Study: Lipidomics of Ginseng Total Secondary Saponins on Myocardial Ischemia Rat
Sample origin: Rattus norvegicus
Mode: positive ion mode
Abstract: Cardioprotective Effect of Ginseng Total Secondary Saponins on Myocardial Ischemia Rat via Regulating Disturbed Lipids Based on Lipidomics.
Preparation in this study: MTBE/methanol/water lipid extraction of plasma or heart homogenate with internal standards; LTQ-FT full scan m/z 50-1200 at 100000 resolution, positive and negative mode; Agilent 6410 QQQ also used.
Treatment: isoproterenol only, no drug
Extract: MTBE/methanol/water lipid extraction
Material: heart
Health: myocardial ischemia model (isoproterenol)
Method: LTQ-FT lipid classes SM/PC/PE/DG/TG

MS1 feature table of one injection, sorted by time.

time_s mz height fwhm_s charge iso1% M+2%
1096 864.838 7.1e3 11 - - -
1098 920.864 4.8e3 14 - - -
1099 895.714 5.5e3 9 - - -
1099 413.266 5.5e3 21 - - -
1099 566.428 5.0e3 8 - - -
1100 899.790 4.0e3 7 - - -
1104 905.679 5.3e3 30 - - -
1104 679.491 2.8e3 8 - - -
1106 813.658 5.6e3 20 - - -
1109 905.835 5.9e3 5 - - -
1109 873.772 5.1e3 6 - - -
1111 898.734 3.5e3 14 - - -
1117 899.787 4.5e3 9 - - -
1122 703.499 5.1e3 11 - - -
1122 830.551 4.7e3 13 - - -
1124 588.409 5.7e3 65 - - -
1125 988.915 4.2e3 13 - - -
1131 878.819 5.6e3 15 - - -
1137 898.786 5.5e3 12 - - -
1140 878.817 3.7e3 7 - - -
1141 830.550 3.8e3 7 - - -
1141 895.716 3.7e3 7 - - -
1141 815.493 3.4e3 8 - - -
1143 849.772 5.1e3 12 - - -
1144 813.658 5.1e3 30 - - -
1144 899.789 2.7e3 13 - - -
1146 876.766 1.8e3 4 - - -
1152 873.772 4.4e3 22 - - -
1158 803.542 5.1e3 15 - - -
1168 872.770 5.2e3 36 - - -
1168 963.914 5.0e3 17 - - -
1171 962.910 8.0e3 11 - - -
1171 718.470 6.0e3 10 - - -
1171 697.540 3.9e3 15 - - -
1172 899.788 3.7e3 8 - - -
1175 679.491 3.4e3 8 - - -
1177 566.427 3.7e3 15 - - -
1178 936.892 2.7e3 4 - - -
1182 901.804 4.0e3 9 - - -
1183 878.819 4.2e3 11 - - -
1185 819.516 3.8e3 8 - - -
1185 815.491 3.8e3 39 - - -
1186 425.215 8.1e3 10 - - -
1187 566.428 2.9e3 4 - - -
1188 830.550 4.3e3 23 - - -
1188 904.833 2.9e3 7 - - -
1189 413.266 5.3e3 12 - - -
1191 403.233 6.5e3 19 - - -
1197 877.805 5.7e3 33 - - -
1198 903.821 4.1e3 5 - - -
1204 813.656 2.9e3 11 - - -
1204 819.516 2.9e3 15 - - -
1207 851.788 3.4e3 9 - - -
1209 898.785 4.2e3 21 - - -
1209 703.500 2.9e3 7 - - -
1214 794.601 4.8e3 24 - - -
1215 681.518 4.9e3 32 - - -
1215 679.491 2.7e3 16 - - -
1217 803.542 5.3e3 20 - - -
1217 872.769 4.3e3 14 - - -
1217 718.470 3.9e3 16 - - -
1217 849.772 3.8e3 26 - - -
1220 851.790 3.6e3 6 - - -
1220 591.241 3.2e3 12 - - -
1234 588.410 5.7e3 7 - - -
1234 815.488 2.9e3 9 - - -
1235 703.501 3.1e3 6 - - -
1236 803.542 5.3e3 11 - - -
1236 794.600 4.0e3 9 - - -
1238 697.541 4.4e3 6 - - -
1244 681.518 5.5e3 36 - - -
1244 588.409 5.3e3 4 - - -
1244 718.470 4.1e3 21 - - -
1244 703.499 3.8e3 7 - - -
1244 851.788 3.1e3 10 - - -
1244 566.428 3.0e3 5 - - -
1251 794.601 3.3e3 22 - - -
1258 697.541 2.8e3 7 - - -
1264 442.192 3.2e3 6 - - -
1265 794.601 3.6e3 6 - - -
1267 718.470 3.7e3 39 - - -
1268 566.427 3.9e3 19 - - -
1268 679.488 1.9e3 20 - - -
1269 875.789 3.9e3 38 - - -
1270 877.806 5.2e3 14 - - -
1270 850.787 4.1e3 9 - - -
1271 413.266 6.1e3 37 - - -
1273 872.770 3.0e3 14 - - -
1276 815.490 3.5e3 35 - - -
1278 794.600 3.8e3 18 - - -
1283 794.602 3.0e3 25 - - -
1284 901.803 2.9e3 17 - - -
1286 830.550 3.0e3 9 - - -
1286 430.243 2.5e3 15 - - -
1289 905.681 3.5e3 8 - - -
1290 902.816 3.5e3 8 - - -
1293 591.240 3.4e3 21 - - -
1295 816.494 1.9e3 8 - - -
1305 830.552 2.5e3 12 - - -
1321 874.786 5.1e3 8 - - -
1322 803.541 4.4e3 13 - - -
1326 875.789 2.7e3 9 - - -
1337 875.789 2.8e3 18 - - -
1338 803.542 4.3e3 36 - - -
1341 591.240 3.1e3 27 - - -
1342 812.654 3.6e3 51 - - -
1342 850.786 3.4e3 13 - - -
1342 697.540 2.6e3 22 - - -
1344 804.545 2.5e3 9 - - -
1346 819.516 3.1e3 43 - - -
1346 430.243 2.9e3 11 - - -
1349 849.772 2.2e3 7 - - -
1349 679.489 1.8e3 21 - - -
1353 463.318 1.7e3 8 - - -
1354 902.816 1.7e3 10 - - -
1357 718.470 2.7e3 20 - - -
1358 794.601 3.7e3 8 - - -
1359 588.409 3.2e3 20 - - -
1361 848.770 2.2e3 7 - - -
1364 876.801 4.6e3 39 - - -
1364 815.491 3.9e3 43 - - -
1366 430.243 2.8e3 13 - - -
1368 900.802 2.9e3 16 - - -
1369 877.805 3.0e3 27 - - -
1369 703.500 2.5e3 7 - - -
1369 905.680 2.2e3 15 - - -
1374 442.192 4.1e3 37 - - -
1374 902.817 2.1e3 15 - - -
1377 875.788 2.3e3 13 - - -
1388 848.769 3.0e3 9 - - -
1389 566.427 2.1e3 4 - - -
1391 718.470 3.3e3 11 - - -
1391 804.545 2.1e3 15 - - -
1393 872.770 2.2e3 14 - - -
1395 874.785 3.5e3 23 - - -
1395 900.801 3.4e3 9 - - -
1399 876.801 3.1e3 17 - - -
1400 463.318 3.2e3 23 - - -
1400 905.679 2.6e3 15 - - -
1400 827.439 2.0e3 6 - - -
1408 403.232 5.5e3 7 - - -
1410 566.427 3.5e3 12 - - -
1413 830.551 3.1e3 17 - - -
1414 697.541 3.7e3 22 - - -
1423 588.409 4.5e3 19 - - -
1423 876.801 3.0e3 12 - - -
1424 905.678 3.1e3 7 - - -
1424 430.243 2.6e3 18 - - -
1426 403.233 4.2e3 8 - - -
1426 874.785 3.6e3 14 - - -
1426 591.240 3.3e3 12 - - -
1426 703.500 3.3e3 12 - - -
